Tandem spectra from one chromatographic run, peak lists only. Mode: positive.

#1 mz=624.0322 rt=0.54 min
m/z	Height [%]
622.027	100
558.013	4
540.004	12
477.987	5

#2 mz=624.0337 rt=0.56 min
m/z	Height [%]
622.030	100
558.017	4
540.007	12
477.989	4
393.971	3

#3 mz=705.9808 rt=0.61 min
m/z	Height [%]
705.983	100
685.965	22
666.975	12
665.968	13
622.034	38
602.023	74
601.876	12
540.007	13
518.456	16
511.047	12

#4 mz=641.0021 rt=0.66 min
m/z	Height [%]
622.023	22
603.031	41
602.022	100
582.023	40
540.004	18
539.770	17
495.913	19
483.796	19
456.013	17
170.973	18

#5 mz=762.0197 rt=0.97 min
m/z	Height [%]
740.974	19
739.959	100
722.953	19
721.953	48
695.967	86
678.961	20
677.963	62
602.019	38
540.006	17
428.776	15

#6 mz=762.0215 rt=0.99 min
m/z	Height [%]
739.960	38
722.962	32
721.951	53
718.986	22
695.974	54
678.976	21
677.958	100
602.023	52
539.998	21
502.009	19

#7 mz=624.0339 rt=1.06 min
m/z	Height [%]
622.031	100
558.016	4
540.006	11
477.989	4
393.970	3

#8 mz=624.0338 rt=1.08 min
m/z	Height [%]
622.030	100
558.016	4
540.006	12
477.989	4
475.994	3

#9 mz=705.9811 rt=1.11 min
m/z	Height [%]
705.977	100
689.999	9
685.970	18
622.018	10
603.025	9
602.019	84
583.009	7
582.012	28
539.997	12
517.997	8

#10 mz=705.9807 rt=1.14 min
m/z	Height [%]
705.982	100
703.988	9
685.978	11
677.976	8
644.013	12
622.027	12
613.014	8
603.029	14
602.022	66
582.017	15

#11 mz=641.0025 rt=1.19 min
m/z	Height [%]
617.981	16
603.017	24
602.021	100
582.012	43
540.005	25
499.785	14
477.984	18
355.960	14
289.950	15
204.981	15

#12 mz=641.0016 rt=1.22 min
m/z	Height [%]
617.969	12
603.014	35
602.022	100
574.451	11
562.008	21
540.002	11
491.954	13
434.789	11
433.991	13
212.923	11

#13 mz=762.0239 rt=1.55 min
m/z	Height [%]
739.965	71
721.954	37
695.968	77
677.954	100
675.955	22
602.027	42
540.007	37
519.996	20
476.000	29
455.985	33

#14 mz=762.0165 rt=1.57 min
m/z	Height [%]
740.964	25
739.962	67
722.950	36
721.953	49
705.981	22
695.968	75
677.959	100
675.955	26
602.021	28
540.008	53

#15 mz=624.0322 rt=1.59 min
m/z	Height [%]
622.029	100
558.013	4
540.005	12
477.988	5
475.992	3

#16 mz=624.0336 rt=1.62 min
m/z	Height [%]
622.030	100
558.015	4
540.006	11
477.989	5
393.971	3

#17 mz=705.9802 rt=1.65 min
m/z	Height [%]
705.983	100
685.976	8
677.992	14
644.016	8
622.030	11
617.964	8
602.021	71
582.017	25
538.002	7
435.981	7

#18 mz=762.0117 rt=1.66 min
m/z	Height [%]
740.979	20
739.966	46
722.977	20
721.947	31
695.975	58
679.007	18
677.962	100
675.967	25
602.022	42
381.896	15

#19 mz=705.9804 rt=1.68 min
m/z	Height [%]
705.979	100
703.989	8
686.975	8
685.972	15
622.034	10
602.018	69
583.019	12
582.028	16
517.998	8
413.988	9

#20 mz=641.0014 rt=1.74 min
m/z	Height [%]
603.023	28
602.019	100
540.001	28
537.192	24
519.997	23
415.844	18
383.983	17
329.962	20
259.259	17
176.992	18

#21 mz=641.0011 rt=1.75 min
m/z	Height [%]
603.024	20
602.022	100
582.007	18
562.012	20
561.946	16
540.007	16
317.030	12
264.963	12
184.213	13
125.986	12

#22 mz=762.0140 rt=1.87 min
m/z	Height [%]
739.970	46
722.967	31
721.953	46
695.976	100
677.962	39
644.011	18
635.934	19
602.018	39
540.999	20
540.006	22

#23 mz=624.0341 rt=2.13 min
m/z	Height [%]
622.030	100
558.015	4
540.006	11
477.989	4

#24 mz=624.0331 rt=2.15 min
m/z	Height [%]
622.030	100
558.016	4
540.006	12
477.989	5

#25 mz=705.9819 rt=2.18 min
m/z	Height [%]
705.982	100
685.973	24
665.969	10
644.014	11
603.022	23
602.024	71
583.024	12
582.014	15
540.000	14
455.980	13

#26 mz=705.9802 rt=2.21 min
m/z	Height [%]
705.979	100
685.981	18
678.006	12
644.005	9
603.019	13
602.019	93
582.017	18
562.004	13
540.020	18
517.997	11

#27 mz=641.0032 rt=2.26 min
m/z	Height [%]
641.007	17
603.030	12
602.022	100
582.017	27
542.025	11
540.012	13
518.002	27
310.817	11
279.978	14
226.980	13

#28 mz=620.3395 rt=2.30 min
m/z	Height [%]
558.018	37
541.010	9
540.008	100
477.991	41
475.995	24
455.988	21
415.973	13
413.979	18
393.973	21
331.955	9

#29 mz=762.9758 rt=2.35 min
m/z	Height [%]
739.964	44
722.963	37
721.948	39
696.978	22
695.967	100
677.964	38
629.933	19
603.015	17
602.020	38
540.005	27

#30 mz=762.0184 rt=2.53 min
m/z	Height [%]
739.962	55
722.956	20
721.954	58
695.978	52
693.965	23
691.946	22
677.966	100
602.016	44
582.008	23
540.009	28

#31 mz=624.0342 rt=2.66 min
m/z	Height [%]
622.030	100
558.015	4
540.006	11
477.989	5

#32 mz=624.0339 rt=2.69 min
m/z	Height [%]
622.031	100
558.016	4
540.006	12
477.990	5

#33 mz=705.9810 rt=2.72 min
m/z	Height [%]
705.983	100
685.971	11
622.039	10
603.025	15
602.024	64
582.029	20
562.003	10
549.981	9
540.003	9
518.003	10

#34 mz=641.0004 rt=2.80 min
m/z	Height [%]
637.960	27
603.027	51
602.022	100
599.005	25
582.019	54
520.035	24
517.999	30
479.004	23
334.932	23
131.962	29

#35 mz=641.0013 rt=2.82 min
m/z	Height [%]
641.001	13
637.977	15
622.027	13
617.960	14
603.028	20
602.023	100
561.993	14
522.015	12
455.986	9
435.981	10

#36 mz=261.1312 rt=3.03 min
m/z	Height [%]
261.131	100
244.100	18
215.057	17
190.076	20
180.101	18
172.106	17
172.076	17
161.084	24
150.052	18
133.072	21

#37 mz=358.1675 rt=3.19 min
m/z	Height [%]
358.168	100
341.162	8
340.154	19
312.167	10
222.110	8
212.113	7
153.092	9
136.075	9
135.081	9
109.062	16

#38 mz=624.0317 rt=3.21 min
m/z	Height [%]
622.029	100
558.014	3
540.005	11
477.987	4

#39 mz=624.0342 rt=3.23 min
m/z	Height [%]
622.030	100
558.016	4
540.006	12
477.989	5

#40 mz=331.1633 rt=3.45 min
m/z	Height [%]
331.162	63
255.124	18
198.073	17
190.063	24
180.102	27
161.061	55
149.060	100
133.066	35
123.043	44
105.069	20

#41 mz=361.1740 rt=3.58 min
m/z	Height [%]
361.173	94
359.237	28
327.133	23
263.079	42
253.089	28
245.069	64
227.059	54
209.048	52
204.063	100
153.022	23

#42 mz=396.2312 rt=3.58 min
m/z	Height [%]
378.207	4
272.128	17
259.107	6
236.078	5
217.097	4
181.106	12
180.102	100
163.089	5
138.093	4
110.096	4

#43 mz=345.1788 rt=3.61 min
m/z	Height [%]
328.168	22
327.168	100
233.057	20
226.153	28
211.077	20
202.086	21
189.090	20
174.055	19
121.063	19
119.087	23

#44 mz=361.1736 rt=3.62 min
m/z	Height [%]
361.172	100
359.185	20
279.043	20
247.119	21
227.058	20
207.055	30
204.062	67
180.103	23
160.079	20
136.930	20

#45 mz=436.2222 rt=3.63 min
m/z	Height [%]
436.223	11
312.143	13
311.139	100
310.131	6
294.133	4
293.130	7
251.116	4
237.106	4
194.080	5
146.060	5

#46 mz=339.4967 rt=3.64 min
m/z	Height [%]
321.150	10
310.119	10
204.067	20
182.084	20
175.109	14
170.102	10
165.079	18
164.071	100
163.075	10
136.077	62

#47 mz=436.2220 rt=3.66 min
m/z	Height [%]
436.218	16
434.351	24
433.350	52
417.187	10
312.142	43
311.139	100
297.095	10
293.128	22
258.063	10
145.076	11

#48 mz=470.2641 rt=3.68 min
m/z	Height [%]
470.263	62
346.185	20
346.128	6
345.180	100
285.159	8
271.139	9
180.101	10
178.085	9
166.085	14
126.092	12

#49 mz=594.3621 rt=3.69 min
m/z	Height [%]
592.371	21
592.323	32
470.284	46
469.280	79
411.238	20
345.197	41
344.195	100
343.189	25
271.094	18
177.103	35

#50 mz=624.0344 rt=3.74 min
m/z	Height [%]
622.030	100
558.016	4
540.007	12
477.990	5

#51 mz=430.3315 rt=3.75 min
m/z	Height [%]
430.331	100
428.307	46
411.189	73
360.182	29
282.109	31
267.086	36
191.115	47
176.069	30
161.131	50
134.058	35

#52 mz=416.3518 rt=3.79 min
m/z	Height [%]
416.352	100
414.335	3
353.073	2
295.144	46
294.133	4
235.123	4
221.108	2
179.095	2
164.070	3
130.062	2

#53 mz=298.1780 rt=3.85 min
m/z	Height [%]
285.159	86
271.143	30
225.137	37
213.138	34
211.122	35
198.115	40
180.102	30
178.086	42
166.086	100
108.080	33

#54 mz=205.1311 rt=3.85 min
m/z	Height [%]
200.048	100
188.066	31
187.035	31
184.055	36
162.070	38
155.046	32
152.015	34
144.055	32
143.010	38
136.079	33

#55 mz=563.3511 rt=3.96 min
m/z	Height [%]
563.352	100
561.337	43
545.343	18
543.324	7
515.238	7
505.281	8
442.181	7
300.182	9
299.176	9
271.098	7

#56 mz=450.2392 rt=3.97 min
m/z	Height [%]
450.239	7
431.336	5
430.331	13
327.162	3
326.158	21
325.155	100
310.132	8
251.117	6
250.112	4

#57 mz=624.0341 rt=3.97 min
m/z	Height [%]
622.031	100
558.015	4
540.006	12
477.989	5

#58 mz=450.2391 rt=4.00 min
m/z	Height [%]
450.238	5
432.339	5
431.334	20
430.331	49
429.318	6
326.159	23
325.155	100
310.132	9
251.117	7
128.071	6

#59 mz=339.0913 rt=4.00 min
m/z	Height [%]
257.124	16
249.107	15
225.042	54
207.083	18
207.035	100
189.023	95
165.991	17
145.039	16
137.059	15
126.096	20

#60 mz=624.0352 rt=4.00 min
m/z	Height [%]
622.031	100
558.017	4
540.006	12
477.990	4

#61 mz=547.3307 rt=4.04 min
m/z	Height [%]
545.340	47
423.242	20
422.242	65
299.171	18
298.168	100
297.161	28
272.154	44
271.145	17
229.049	15
225.134	13

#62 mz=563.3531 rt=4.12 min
m/z	Height [%]
563.352	100
561.338	71
547.330	12
545.349	12
543.328	13
423.249	21
422.245	26
315.166	12
271.145	13
181.049	11

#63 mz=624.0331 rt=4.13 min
m/z	Height [%]
622.030	100
558.015	3
540.006	11
477.989	4

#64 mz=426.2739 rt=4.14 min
m/z	Height [%]
426.275	46
338.179	9
302.191	29
301.191	100
300.183	12
273.220	9
272.149	12
150.094	11
138.096	10
126.090	10

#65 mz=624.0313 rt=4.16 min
m/z	Height [%]
622.028	100
558.013	4
540.004	12
477.987	4
475.991	3
393.970	3

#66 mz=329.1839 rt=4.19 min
m/z	Height [%]
329.183	100
207.071	7
191.033	23
182.118	11
169.068	7
165.114	7
148.074	9
122.098	8
107.045	9
105.067	7

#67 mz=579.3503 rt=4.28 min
m/z	Height [%]
579.345	60
577.333	47
547.322	32
454.190	18
436.173	25
424.252	26
423.252	83
422.245	100
394.213	18
350.222	25

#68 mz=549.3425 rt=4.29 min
m/z	Height [%]
549.343	30
426.271	9
425.265	21
424.259	18
301.187	22
300.183	100
299.176	43

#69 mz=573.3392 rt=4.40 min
m/z	Height [%]
573.337	61
571.322	10
449.259	24
448.257	100
447.247	11
446.241	15
323.176	39
322.161	12
202.084	13
148.073	13

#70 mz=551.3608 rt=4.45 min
m/z	Height [%]
551.361	60
549.346	13
428.282	7
427.279	32
426.276	100
425.266	8
302.195	13
301.192	90
300.184	45
299.177	21

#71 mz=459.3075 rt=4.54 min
m/z	Height [%]
459.306	100
456.789	23
441.274	25
280.140	20
245.158	20
204.062	33
197.138	20
111.081	24
109.064	24
93.074	20

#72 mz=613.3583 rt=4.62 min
m/z	Height [%]
319.164	15
305.186	11
294.188	22
293.187	55
275.176	38
194.082	17
181.104	19
180.102	100
168.102	44
150.092	23

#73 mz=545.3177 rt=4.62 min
m/z	Height [%]
545.318	100
543.334	33
463.300	23
425.263	18
422.240	54
421.229	25
420.229	92
405.202	24
377.094	20
255.149	21

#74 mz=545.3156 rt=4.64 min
m/z	Height [%]
545.322	100
543.331	55
528.238	25
525.121	28
422.242	48
420.228	71
405.062	42
393.060	32
389.099	23
300.184	29

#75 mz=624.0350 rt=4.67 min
m/z	Height [%]
622.032	100
558.017	4
540.007	12
477.991	5

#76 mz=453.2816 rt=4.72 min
m/z	Height [%]
453.282	100
451.248	8
393.263	11
379.297	12
375.249	8
335.170	12
271.093	8
213.162	14
173.133	9
159.119	11

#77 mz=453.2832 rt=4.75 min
m/z	Height [%]
453.284	100
393.257	17
375.252	17
351.250	27
215.184	16
159.116	25
145.099	20
133.064	15
122.094	15
115.062	16

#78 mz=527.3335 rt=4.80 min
m/z	Height [%]
527.334	100
525.326	10
445.300	10
395.211	9
307.085	9
301.176	10
238.099	10
209.125	9
180.108	11
175.146	9

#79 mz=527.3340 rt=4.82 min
m/z	Height [%]
527.336	100
509.304	10
490.346	7
489.282	7
445.286	8
363.168	8
357.163	7
332.143	7
306.078	7
159.116	7

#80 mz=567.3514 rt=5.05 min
m/z	Height [%]
565.364	4
528.335	4
527.336	13
305.185	5
181.105	13
180.102	100

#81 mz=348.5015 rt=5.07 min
m/z	Height [%]
264.160	17
246.146	21
233.153	19
224.148	100
215.145	25
203.176	22
201.173	29
183.155	15
176.114	15
133.100	26

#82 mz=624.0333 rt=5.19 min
m/z	Height [%]
622.029	100
558.016	4
540.006	11
477.988	5

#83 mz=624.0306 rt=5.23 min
m/z	Height [%]
622.027	100
558.013	3
540.003	11
477.987	5

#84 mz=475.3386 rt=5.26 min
m/z	Height [%]
475.335	100
411.327	13
393.314	13
207.176	20
173.135	18
163.151	15
149.127	13
147.117	21
133.101	17
109.097	13

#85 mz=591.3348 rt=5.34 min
m/z	Height [%]
591.335	100
589.316	24
475.252	16
464.141	13
417.207	15
371.000	13
287.201	17
243.203	15
241.146	13
180.101	16

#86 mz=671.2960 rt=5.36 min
m/z	Height [%]
546.215	9
528.197	9
396.146	32
285.112	11
283.099	8
264.089	11
248.091	9
247.081	14
246.076	100
177.055	25

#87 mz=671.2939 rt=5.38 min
m/z	Height [%]
622.026	9
547.222	11
546.208	16
397.148	13
396.139	31
264.085	9
246.077	100
180.102	12
177.053	9
164.930	8

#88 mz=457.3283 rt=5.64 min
m/z	Height [%]
457.329	100
455.158	16
381.316	14
207.175	12
201.164	18
189.126	12
173.134	12
169.097	12
165.090	23
121.100	15

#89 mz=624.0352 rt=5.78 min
m/z	Height [%]
622.030	100
558.019	4
540.006	12
477.989	5
475.994	3
393.971	3

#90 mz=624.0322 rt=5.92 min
m/z	Height [%]
622.029	100
558.015	3
540.005	11
477.989	4

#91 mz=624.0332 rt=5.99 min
m/z	Height [%]
622.029	100
558.014	4
540.005	13
477.989	5

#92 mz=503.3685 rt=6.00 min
m/z	Height [%]
503.370	100
501.359	17
501.321	26
469.319	19
465.298	17
445.226	22
429.228	14
337.275	14
143.085	14
125.096	14

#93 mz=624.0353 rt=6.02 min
m/z	Height [%]
622.032	100
558.017	4
540.007	10
477.991	5

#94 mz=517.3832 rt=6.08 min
m/z	Height [%]
517.386	100
515.367	46
515.335	51
498.362	9
497.322	14
465.246	9
429.233	8
411.229	9
352.254	9
180.106	8

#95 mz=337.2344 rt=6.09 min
m/z	Height [%]
337.231	100
335.247	12
295.135	9
263.096	9
238.147	11
187.152	9
176.016	11
175.080	10
131.000	16
95.085	16

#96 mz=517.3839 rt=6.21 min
m/z	Height [%]
517.384	100
515.366	16
495.261	6
488.375	8
487.372	19
467.263	7
449.255	9
432.244	5
431.246	15
413.240	6

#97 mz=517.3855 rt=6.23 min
m/z	Height [%]
517.384	100
515.373	15
515.328	4
487.376	22
467.269	5
450.261	6
449.255	11
431.246	7
413.233	6
119.087	5

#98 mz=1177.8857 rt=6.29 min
m/z	Height [%]
786.594	6
785.591	11
376.293	4
375.289	19
358.282	30
357.280	100
339.268	6

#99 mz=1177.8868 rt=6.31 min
m/z	Height [%]
786.594	5
785.592	8
376.292	3
375.289	14
358.282	24
357.280	100
339.268	6

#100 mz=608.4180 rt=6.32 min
m/z	Height [%]
450.257	15
449.257	29
448.246	14
447.241	56
431.245	29
430.233	14
429.230	42
410.257	19
358.282	27
357.278	100

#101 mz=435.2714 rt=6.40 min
m/z	Height [%]
435.270	100
433.256	10
431.246	17
413.236	14
375.247	12
357.277	19
333.240	18
163.149	15
161.134	10
147.044	11

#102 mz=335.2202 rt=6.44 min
m/z	Height [%]
335.221	100
227.106	11
222.027	11
190.965	11
165.140	12
145.076	13
133.102	15
119.083	17
109.102	14
105.070	12

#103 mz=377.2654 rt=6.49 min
m/z	Height [%]
377.267	100
375.205	31
358.280	20
335.181	21
335.143	23
334.137	35
229.071	21
201.166	19
145.102	18
121.098	21

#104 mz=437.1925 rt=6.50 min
m/z	Height [%]
437.193	33
435.324	13
435.270	58
299.258	100
275.232	11
268.263	22
259.247	14
189.162	13
147.045	25
105.069	11

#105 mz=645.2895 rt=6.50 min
m/z	Height [%]
602.012	7
421.173	10
375.174	7
352.156	10
336.146	8
335.222	30
335.145	25
334.143	100
333.372	8
175.112	7

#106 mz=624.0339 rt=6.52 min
m/z	Height [%]
622.030	100
558.016	4
540.006	12
477.990	5
393.970	3

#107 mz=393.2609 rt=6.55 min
m/z	Height [%]
393.261	100
391.258	17
355.962	19
333.238	28
257.046	20
245.950	15
243.032	16
187.152	17
119.089	21
95.085	30

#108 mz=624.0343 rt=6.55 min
m/z	Height [%]
622.030	100
558.016	4
540.006	13
477.989	4
393.970	3

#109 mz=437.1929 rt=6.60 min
m/z	Height [%]
437.191	23
435.271	19
309.271	6
300.260	10
299.257	100
268.264	27
189.159	6
171.117	7
155.012	9
151.078	6

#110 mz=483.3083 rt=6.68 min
m/z	Height [%]
483.305	100
373.225	13
355.213	10
334.243	6
333.240	26
243.182	6
175.149	7
151.074	8
150.096	8
149.096	28

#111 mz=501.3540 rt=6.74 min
m/z	Height [%]
501.355	100
499.339	30
435.122	9
337.269	18
326.084	11
271.098	9
270.113	9
263.075	10
201.163	11
145.071	12

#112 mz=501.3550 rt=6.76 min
m/z	Height [%]
501.355	100
499.366	25
499.332	13
419.241	10
337.272	24
298.143	10
279.149	11
161.961	10
149.136	11
119.085	10

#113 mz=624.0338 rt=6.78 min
m/z	Height [%]
622.031	100
558.017	4
540.007	14
477.990	6
393.972	4

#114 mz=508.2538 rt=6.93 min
m/z	Height [%]
477.254	17
476.754	54
476.254	100
462.260	15
455.314	17
405.714	17
332.686	23
165.055	15
161.132	14
151.072	15

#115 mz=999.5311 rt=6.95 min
m/z	Height [%]
999.531	100
938.540	7
937.544	14
936.535	42
935.534	64
909.504	7
692.323	8
663.222	8
508.245	7
313.178	8

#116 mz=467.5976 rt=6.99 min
m/z	Height [%]
341.308	10
257.143	18
191.104	10
189.127	25
175.112	12
165.091	10
151.076	10
149.095	100
138.043	9
105.069	12

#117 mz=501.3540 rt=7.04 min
m/z	Height [%]
501.353	100
499.372	72
335.250	10
325.181	9
325.039	9
265.190	12
184.078	15
172.091	9
127.025	14
119.088	10

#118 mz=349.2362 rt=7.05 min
m/z	Height [%]
349.234	100
347.224	10
332.012	9
305.186	9
257.137	8
247.936	17
200.977	8
160.125	8
152.091	10
105.070	8

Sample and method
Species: Homo sapiens
MS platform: maXis
Material: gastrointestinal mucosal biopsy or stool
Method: organic extract, maXis
Data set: Human dataset
